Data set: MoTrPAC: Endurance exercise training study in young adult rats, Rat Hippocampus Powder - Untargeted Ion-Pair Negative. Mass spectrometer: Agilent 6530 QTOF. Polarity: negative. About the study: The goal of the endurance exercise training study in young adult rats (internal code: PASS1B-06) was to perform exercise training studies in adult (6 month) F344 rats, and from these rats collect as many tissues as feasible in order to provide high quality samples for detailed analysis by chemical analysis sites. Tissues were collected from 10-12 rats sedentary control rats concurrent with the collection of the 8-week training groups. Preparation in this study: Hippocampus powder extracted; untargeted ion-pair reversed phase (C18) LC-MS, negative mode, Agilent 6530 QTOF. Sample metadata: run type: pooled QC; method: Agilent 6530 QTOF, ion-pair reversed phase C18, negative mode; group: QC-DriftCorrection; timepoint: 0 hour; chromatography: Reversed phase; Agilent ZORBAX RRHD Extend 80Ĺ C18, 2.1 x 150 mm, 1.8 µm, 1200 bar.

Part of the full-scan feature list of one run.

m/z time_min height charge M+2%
906.013 14.60 3.8e3 1 -
475.174 14.60 2.2e3 - -
543.369 14.60 2.2e3 - -
468.283 14.60 2.0e3 1 -
374.165 14.60 2.0e3 - -
1060.033 14.60 2.0e3 - -
1160.045 14.60 1.8e3 - -
1146.050 14.60 1.8e3 - -
566.268 14.60 1.7e3 - -
1170.051 14.60 1.7e3 - -
1088.024 14.60 1.7e3 - -
1156.046 14.60 1.5e3 - -
1114.027 14.60 1.5e3 1 -
551.324 14.60 1.3e3 - -
1109.029 14.60 1.3e3 - -
1050.030 14.60 1.3e3 - -
1179.039 14.60 1.1e3 - -
1110.671 14.60 1.0e3 - -
924.011 14.60 1.0e3 - -
1151.032 14.60 9.8e2 - -
227.202 14.62 4.5e3 - -
745.472 14.62 3.5e3 1 -
505.347 14.62 2.5e3 - -
767.450 14.62 2.0e3 - -
688.222 14.62 1.8e3 - -
394.174 14.62 1.6e3 - -
1155.190 14.62 1.6e3 - -
992.017 14.62 1.5e3 - -
816.285 14.62 1.5e3 - -
571.334 14.62 1.3e3 - -
773.201 14.62 1.2e3 - -
527.322 14.62 1.2e3 - -
978.025 14.62 1.1e3 - -
974.022 14.62 1.1e3 1 -
1020.043 14.62 1.0e3 - -
998.031 14.62 9.9e2 - -
967.999 14.64 1.3e3 - -
1090.021 14.64 1.2e3 - -
809.600 14.65 4.6e3 1 -
983.997 14.65 4.5e3 - -
900.056 14.65 3.8e3 1 -
990.993 14.65 3.1e3 - -
900.259 14.65 2.8e3 1 -
518.270 14.65 2.4e3 - -
985.235 14.65 2.3e3 1 -
754.522 14.65 1.6e3 - -
231.944 14.65 1.4e3 - -
554.455 14.65 1.4e3 - -
560.152 14.65 1.4e3 - -
996.032 14.65 1.3e3 - -
912.048 14.65 1.2e3 - -
1187.058 14.65 1.0e3 - -
1182.038 14.65 1.0e3 - -
503.377 14.65 1.0e3 - -
623.344 14.67 4.6e3 1 -
730.303 14.67 4.1e3 1 -
815.280 14.67 3.7e3 - -
353.201 14.67 3.2e3 - -
824.558 14.67 2.5e3 1 -
493.337 14.67 2.1e3 - -
1070.213 14.67 2.0e3 1 -
501.344 14.67 1.9e3 - -
1160.948 14.67 1.8e3 - -
1039.430 14.67 1.5e3 - -
475.337 14.67 1.3e3 - -
557.177 14.67 1.1e3 - -
1152.033 14.67 1.1e3 - -
323.170 14.67 1.1e3 - -
476.177 14.67 1.0e3 - -
402.296 14.67 1.0e3 - -
776.507 14.67 9.8e2 - -
734.411 14.69 3.3e3 1 -
199.170 14.69 2.9e3 - -
880.444 14.69 2.8e3 1 -
902.426 14.69 2.7e3 1 -
478.150 14.69 2.6e3 - -
558.430 14.69 1.2e3 - -
1009.385 14.69 1.2e3 - -
1092.037 14.69 1.2e3 - -
563.128 14.69 1.1e3 - -
1086.023 14.69 1.1e3 - -
397.226 14.70 2.7e3 - -
1123.400 14.70 2.4e3 1 -
1124.026 14.70 1.4e3 - -
472.004 14.70 1.3e3 3 -
1162.034 14.70 1.2e3 - -
1018.015 14.70 1.1e3 - -
566.237 14.70 1.0e3 - -
931.465 14.72 4.4e3 1 25
1038.424 14.72 3.4e3 - -
728.266 14.72 3.3e3 - -
616.254 14.72 1.7e3 - -
725.289 14.72 1.5e3 - -
813.245 14.72 1.4e3 - -
469.029 14.72 1.3e3 - -
823.613 14.72 1.1e3 - -
786.269 14.74 4.2e3 1 -
1129.154 14.74 4.1e3 1 -
1044.175 14.74 4.1e3 1 -
783.292 14.74 3.5e3 - -
